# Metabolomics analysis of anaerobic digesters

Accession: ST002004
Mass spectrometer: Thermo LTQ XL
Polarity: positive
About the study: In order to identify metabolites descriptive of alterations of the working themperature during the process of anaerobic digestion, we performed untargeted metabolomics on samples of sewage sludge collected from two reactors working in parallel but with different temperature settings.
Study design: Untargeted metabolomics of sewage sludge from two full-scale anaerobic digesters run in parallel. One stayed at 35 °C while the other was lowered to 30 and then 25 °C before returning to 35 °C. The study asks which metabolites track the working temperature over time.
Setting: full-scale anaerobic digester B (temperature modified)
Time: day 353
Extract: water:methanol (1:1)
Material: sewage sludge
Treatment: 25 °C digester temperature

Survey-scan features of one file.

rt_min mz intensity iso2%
12.43 112.895 2.6e4 -
12.43 451.647 1.4e4 -
12.43 146.093 1.3e4 -
12.43 268.084 1.0e4 -
12.44 502.373 1.2e4 -
12.44 124.094 1.0e4 -
12.44 158.912 7.3e3 -
12.46 136.940 3.1e5 -
12.46 114.091 1.5e4 -
12.46 220.941 9.7e3 -
12.46 274.273 8.2e3 -
12.49 166.113 1.0e4 -
12.50 59.059 2.2e4 -
12.50 458.347 1.4e4 -
12.50 375.249 9.0e3 -
12.52 286.108 4.9e4 -
12.52 180.987 3.0e4 -
12.52 324.061 1.4e4 -
12.52 104.993 1.3e4 -
12.52 121.969 1.1e4 -
12.52 194.662 9.4e3 -
12.52 82.945 8.6e3 -
12.53 326.067 6.7e4 -
12.55 178.125 4.7e4 -
12.56 287.116 3.6e5 -
12.56 222.151 2.4e4 -
12.56 80.948 1.7e4 -
12.56 391.283 1.3e4 -
12.56 266.157 8.3e3 -
12.58 104.107 2.6e4 -
12.58 308.090 2.0e4 -
12.58 320.094 1.4e4 -
12.58 274.273 7.2e3 -
12.59 165.109 1.2e5 -
12.59 466.622 1.5e4 -
12.59 459.634 1.1e4 -
12.59 524.305 9.2e3 -
12.60 286.098 1.7e4 -
12.60 214.083 1.4e4 -
12.60 311.095 1.3e4 -
12.62 277.061 1.1e4 -
12.63 77.071 1.7e4 -
12.63 158.921 9.8e3 -
12.65 455.346 9.8e3 -
12.66 123.091 2.0e5 -
12.66 288.117 2.8e4 -
12.66 611.354 7.8e3 -
12.68 288.109 2.1e5 -
12.68 81.987 5.9e4 -
12.68 176.139 3.0e4 -
12.68 324.077 1.8e4 -
12.68 269.101 1.4e4 -
12.68 150.094 1.2e4 -
12.68 370.295 1.2e4 -
12.69 165.109 1.4e5 -
12.69 325.072 9.1e4 -
12.69 114.091 1.1e4 -
12.74 308.102 2.3e4 -
12.77 178.125 4.6e4 -
12.77 288.202 1.4e4 -
12.78 112.896 2.3e4 -
12.78 117.113 1.3e4 -
12.78 362.025 1.0e4 -
12.80 101.071 3.7e4 -
12.80 242.087 1.7e4 -
12.80 200.025 1.3e4 -
12.80 459.137 1.2e4 -
12.80 270.093 1.0e4 -
12.80 146.099 9.9e3 -
12.80 344.984 9.0e3 -
12.81 326.067 6.8e4 -
12.81 268.097 3.7e4 -
12.81 286.129 1.7e4 -
12.81 288.121 1.5e4 -
12.81 594.205 1.4e4 -
12.81 455.347 1.0e4 -
12.81 384.025 8.4e3 -
12.81 194.663 7.6e3 -
12.83 364.091 3.4e4 -
12.83 82.026 1.8e4 -
12.83 464.305 1.2e4 -
12.83 237.979 1.1e4 -
12.83 183.047 9.8e3 -
12.83 158.985 7.8e3 -
12.84 366.054 1.0e4 -
12.84 508.332 9.5e3 -
12.86 136.940 2.9e5 -
12.86 242.087 1.9e4 -
12.86 60.057 8.6e3 -
12.87 151.096 1.2e4 -
12.89 362.025 1.2e4 -
12.90 309.098 6.0e4 -
12.90 164.107 4.8e4 -
12.92 305.087 1.0e4 -
12.93 114.892 9.8e3 -
12.93 193.144 8.7e3 -
12.95 217.104 1.1e4 -
12.96 325.072 8.8e4 -
12.96 289.113 1.7e4 -
12.96 414.321 1.6e4 -
12.96 480.279 1.2e4 -
12.96 243.287 8.7e3 -
12.96 155.154 8.2e3 -
12.98 180.987 2.2e4 -
12.98 286.099 1.5e4 -
12.98 286.127 1.3e4 -
12.98 124.086 1.3e4 -
12.99 104.107 2.3e4 -
13.01 240.015 1.0e4 -
13.02 81.987 6.0e4 -
13.04 178.125 5.2e4 -
13.04 146.094 1.1e4 -
13.04 354.941 1.0e4 -
13.04 366.054 8.5e3 -
13.05 326.066 4.9e4 -
13.05 146.099 1.4e4 -
13.05 114.893 1.0e4 -
13.06 508.330 7.0e3 -
13.08 204.141 3.2e4 -
13.08 59.061 2.6e4 -
13.08 222.152 1.5e4 -
13.08 165.115 1.1e4 -
13.08 243.287 8.6e3 -
13.09 118.086 3.6e4 -
13.09 268.097 3.0e4 -
13.09 80.993 1.6e4 -
13.09 324.062 1.2e4 -
13.11 324.077 1.8e4 -
13.12 132.904 2.5e4 -
13.12 60.063 2.2e4 -
13.12 286.130 1.2e4 -
13.12 345.170 1.0e4 -
13.14 74.096 1.3e5 -
13.14 164.106 5.3e4 -
13.14 398.002 1.1e4 -
13.15 165.109 2.0e5 -
13.15 176.139 2.4e4 -
13.15 124.095 9.8e3 -
13.17 59.059 1.9e4 -
13.17 183.047 1.7e4 -
13.17 168.122 1.1e4 -
13.17 207.159 8.5e3 -
13.18 309.098 4.4e4 -
13.18 98.975 1.0e4 -
13.20 166.115 1.2e4 -
13.20 114.091 1.1e4 -
13.20 267.172 8.6e3 -
13.21 268.097 2.8e4 -
13.21 567.328 1.6e4 -
13.21 274.273 1.1e4 -
13.21 82.026 1.1e4 -
13.21 182.031 7.7e3 -
13.23 122.964 1.3e4 -
13.23 164.096 7.6e3 -
13.23 164.123 7.5e3 -
13.23 305.087 7.4e3 -
13.24 402.046 1.2e4 -
13.24 398.001 9.6e3 -
13.27 458.636 1.4e4 -
13.27 420.279 1.0e4 -
13.27 286.083 6.9e3 -
13.29 171.148 6.0e4 -
13.29 305.156 9.5e3 -
13.30 80.947 9.2e3 -
13.30 324.079 7.6e3 -
13.32 192.141 1.2e5 -
13.32 164.114 5.9e4 -
13.32 391.284 1.4e4 -
13.32 269.100 1.0e4 -
13.32 217.049 9.3e3 -
13.33 268.103 2.3e4 -
13.33 96.922 2.1e4 -
13.33 98.919 8.7e3 -
13.35 77.071 1.3e4 -
13.36 199.180 1.2e4 -
13.36 80.993 1.1e4 -
13.36 141.005 9.8e3 -
13.36 193.141 9.1e3 -
13.38 82.026 1.1e4 -
13.39 455.347 1.2e4 -
13.39 611.353 9.9e3 -
13.39 330.337 7.4e3 -
13.41 326.068 4.8e4 -
13.41 112.895 2.5e4 -
13.41 114.892 8.5e3 -
13.42 140.001 2.0e5 -
13.42 286.121 3.2e4 -
13.42 286.106 3.0e4 -
13.42 79.990 1.9e4 -
13.42 281.189 7.9e3 -
13.44 158.996 9.8e4 -
13.44 164.098 1.5e4 -
13.44 117.113 1.4e4 -
13.44 122.964 1.3e4 -
13.44 464.305 1.1e4 -
13.45 164.079 1.3e4 -
13.45 360.958 9.8e3 -
13.45 302.305 9.2e3 -
13.45 263.178 7.0e3 -
13.47 180.987 1.2e4 -
